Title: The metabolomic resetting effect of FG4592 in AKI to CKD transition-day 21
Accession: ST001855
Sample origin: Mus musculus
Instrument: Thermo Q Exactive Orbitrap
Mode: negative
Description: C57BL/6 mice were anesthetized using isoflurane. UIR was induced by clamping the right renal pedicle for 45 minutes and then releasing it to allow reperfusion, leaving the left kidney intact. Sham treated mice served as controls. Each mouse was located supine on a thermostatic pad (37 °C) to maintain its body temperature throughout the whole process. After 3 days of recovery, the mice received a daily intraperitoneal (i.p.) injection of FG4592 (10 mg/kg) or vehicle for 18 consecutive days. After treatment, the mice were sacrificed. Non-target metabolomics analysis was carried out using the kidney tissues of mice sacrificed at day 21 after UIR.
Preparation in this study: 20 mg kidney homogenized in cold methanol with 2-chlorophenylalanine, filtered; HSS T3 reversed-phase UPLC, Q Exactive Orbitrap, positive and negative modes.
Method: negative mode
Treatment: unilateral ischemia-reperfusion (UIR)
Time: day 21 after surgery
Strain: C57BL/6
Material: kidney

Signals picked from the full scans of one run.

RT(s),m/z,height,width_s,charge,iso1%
472,393.891,2.7e4,3,-,-
473,358.971,3.4e5,3,1,11
473,308.971,3.9e4,3,-,-
473,310.968,3.8e4,3,-,-
473,393.133,4.4e4,3,-,-
473,403.162,4.1e4,3,-,-
473,420.152,3.8e4,3,-,-
473,218.085,2.7e4,5,-,-
474,187.006,5.0e5,5,1,10
474,268.156,4.8e5,5,1,14
474,355.111,2.2e5,3,1,13
474,319.134,6.2e4,4,-,-
474,168.988,6.0e4,6,-,-
474,409.093,5.4e4,4,-,-
474,277.123,4.0e4,4,-,-
474,212.979,3.3e4,7,-,-
474,365.139,2.9e4,3,-,-
475,382.130,2.2e5,4,1,17
475,436.112,4.4e4,4,-,-
475,373.116,3.7e4,4,-,-
475,331.152,3.2e4,3,-,-
475,181.061,2.6e4,30,-,-
475,192.894,4.2e4,6,-,-
476,134.046,4.8e5,5,-,-
477,164.071,5.8e5,18,-,-
477,190.897,6.5e4,7,-,-
477,159.055,3.1e4,9,-,-
477,213.025,1.1e5,59,-,-
477,309.102,6.3e4,8,-,-
478,293.935,3.9e4,4,-,-
478,291.938,3.3e4,5,-,-
478,293.017,3.0e4,5,-,-
479,313.121,4.7e4,6,-,-
479,229.144,4.5e4,31,-,-
479,488.161,4.1e4,3,-,-
479,253.018,3.3e4,5,-,-
480,182.009,6.1e4,8,-,-
480,207.011,4.2e4,5,-,-
480,217.108,2.6e4,38,-,-
481,364.141,9.9e4,4,1,23
481,242.989,2.7e4,5,-,-
482,228.871,5.3e5,6,-,-
482,226.874,5.0e5,6,-,-
482,230.868,1.7e5,6,-,-
482,412.140,2.6e4,3,-,-
483,254.140,2.6e4,4,-,-
484,136.998,1.8e5,86,-,-
484,243.081,3.8e4,4,-,-
485,252.034,5.6e4,3,-,-
485,160.039,4.5e5,3,-,-
486,293.935,5.4e4,4,-,-
486,360.240,4.4e4,4,-,-
486,263.060,3.0e4,8,-,-
486,151.025,2.8e5,20,-,-
486,291.938,6.5e4,4,-,-
486,245.139,3.4e4,18,-,-
486,174.022,3.2e4,6,-,-
487,273.171,4.7e4,9,-,-
487,116.070,5.6e5,25,-,-
487,134.046,5.4e5,11,-,-
487,202.000,3.9e4,4,-,-
487,268.039,6.9e4,6,-,-
487,286.167,3.0e4,9,-,-
489,255.992,8.5e4,4,-,-
490,198.113,5.5e5,8,1,11
490,270.036,3.1e4,4,-,-
490,194.082,2.7e4,20,-,-
490,87.007,4.4e5,15,-,-
490,117.018,2.6e5,2,-,-
491,169.991,2.8e4,6,-,-
491,124.039,3.5e5,93,-,-
491,109.003,5.2e5,30,-,-
491,313.931,3.2e4,45,-,-
491,248.006,3.1e4,5,-,-
492,369.229,3.3e4,7,-,-
492,196.909,2.8e4,11,-,-
492,263.133,2.7e4,3,-,-
493,201.113,9.6e4,9,-,-
494,286.912,2.9e4,95,-,-
494,200.129,3.8e4,5,-,-
494,539.124,3.4e4,3,-,-
495,289.166,2.8e4,4,-,-
495,124.039,3.5e5,7,-,-
495,136.998,1.8e5,10,-,-
495,208.061,2.8e4,9,-,-
496,116.070,6.1e5,9,-,-
496,117.018,2.6e5,4,-,-
496,284.079,2.0e5,3,-,-
496,313.120,7.8e4,7,-,-
496,377.086,2.7e4,28,-,-
496,134.046,4.9e5,12,-,-
496,261.071,2.7e4,4,-,-
496,284.151,2.6e4,2,-,-
497,514.325,1.8e5,3,1,25
497,487.307,9.1e4,3,1,34
497,219.123,3.6e4,9,-,-
497,242.140,2.9e4,5,-,-
498,129.018,1.9e5,38,-,-
498,200.092,1.2e5,7,-,-
499,281.140,3.5e4,11,-,-
